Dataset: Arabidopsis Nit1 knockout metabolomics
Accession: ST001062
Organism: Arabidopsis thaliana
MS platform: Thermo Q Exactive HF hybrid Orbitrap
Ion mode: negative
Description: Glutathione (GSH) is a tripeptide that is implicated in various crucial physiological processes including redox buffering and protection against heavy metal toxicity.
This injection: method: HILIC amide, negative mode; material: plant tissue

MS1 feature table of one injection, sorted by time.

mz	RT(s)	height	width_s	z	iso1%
245.0068	305	2.5e5	5	-	-
581.1884	305	2.0e5	5	-	-
364.1252	306	3.5e6	5	1	15
112.9867	306	2.7e6	3	1	5
640.1530	306	2.6e6	3	1	32
85.0282	306	1.5e6	4	-	-
132.8667	306	1.4e6	6	-	-
134.8639	306	1.0e6	7	-	-
613.1339	306	6.3e5	3	1	26
681.1683	306	5.9e5	2	1	42
156.0656	306	5.6e5	5	1	7
318.1195	306	4.9e5	5	1	13
623.1626	306	4.9e5	3	1	30
331.0939	306	4.5e5	4	-	-
136.8620	306	4.4e5	7	-	-
100.0108	306	3.8e5	13	-	-
381.1153	306	3.4e5	5	-	-
161.0446	306	2.3e5	26	-	-
61.9957	306	2.1e5	7	-	-
117.0181	307	6.6e5	4	1	4
243.8990	307	3.6e5	13	-	-
665.1738	307	3.0e5	3	1	30
406.1359	307	2.2e5	4	-	-
100.9324	307	5.4e5	5	-	-
112.9867	308	2.5e6	2	-	-
261.0252	308	2.1e6	6	1	10
297.1191	308	1.6e6	4	1	12
72.9918	308	9.8e5	10	-	-
319.0307	308	6.8e5	5	1	15
96.9588	308	4.7e5	2	-	-
516.1515	308	4.6e5	4	1	18
576.1122	308	3.2e5	2	-	-
197.8073	309	2.0e6	6	-	-
96.9588	309	1.7e6	3	-	-
315.8846	309	7.7e5	10	-	-
542.0504	309	5.1e5	2	1	24
317.8816	309	4.8e5	7	-	-
88.0108	309	4.3e5	7	-	-
134.8936	309	2.9e5	9	-	-
115.5231	309	2.7e5	2	-	-
201.8015	309	2.2e5	6	-	-
214.8795	310	1.3e6	15	-	-
241.8988	310	6.7e5	7	-	-
216.8765	310	4.2e5	14	-	-
100.0027	311	1.1e6	1	-	-
195.8103	311	1.6e6	6	-	-
100.0028	311	1.1e6	4	-	-
199.8044	311	9.8e5	6	-	-
162.8382	311	7.0e5	12	-	-
100.9324	311	5.3e5	3	-	-
421.1653	311	3.3e5	4	1	22
355.8553	311	2.5e5	6	-	-
111.0076	311	2.7e6	14	-	-
351.8614	311	9.3e5	7	1	8
160.8410	311	6.7e5	13	-	-
371.0985	311	5.1e5	9	1	15
239.0771	311	2.4e5	5	-	-
301.0202	312	2.1e6	4	1	13
103.0024	313	2.2e6	14	-	-
112.9868	313	2.0e6	14	-	-
311.1349	313	4.7e5	5	1	14
487.1250	313	2.2e6	3	1	27
189.0034	313	1.7e6	4	1	6
100.0028	313	1.3e6	6	-	-
322.0933	313	8.1e5	5	1	15
101.0232	313	7.0e5	6	-	-
381.0312	313	3.6e5	4	-	-
297.1191	315	2.7e6	5	1	13
100.9324	316	6.0e5	5	-	-
315.0117	316	2.9e5	2	-	-
96.9588	316	3.2e6	3	-	-
486.1409	316	1.9e6	3	1	24
557.0215	316	1.7e6	3	1	22
299.9854	316	9.3e5	3	-	-
119.2659	316	8.9e5	3	-	-
119.2687	316	4.8e5	3	-	-
241.0023	316	3.6e5	3	-	-
320.9592	316	2.3e5	2	-	-
164.8352	316	2.2e5	14	-	-
187.8603	317	1.7e6	12	1	2
100.0028	317	1.3e6	4	-	-
475.1460	317	7.5e5	4	1	23
95.9510	317	4.2e5	3	-	-
395.1925	317	3.8e5	5	-	-
446.0461	317	2.4e5	3	1	41
561.0263	317	2.3e5	6	-	-
545.0520	317	2.3e5	3	-	-
141.8670	317	2.1e5	11	-	-
87.0075	317	1.7e6	2	-	-
85.0282	317	8.5e5	10	-	-
87.0075	318	1.7e6	7	-	-
505.2577	318	1.4e6	3	1	23
258.0112	318	4.1e5	2	-	-
116.9273	318	3.5e5	8	-	-
243.8991	319	3.4e5	6	-	-
554.3469	320	1.0e6	2	1	33
494.0801	320	1.9e6	2	1	23
327.1087	320	1.2e6	4	1	19
223.0457	320	6.4e5	5	1	13
177.0397	320	3.3e5	5	-	-
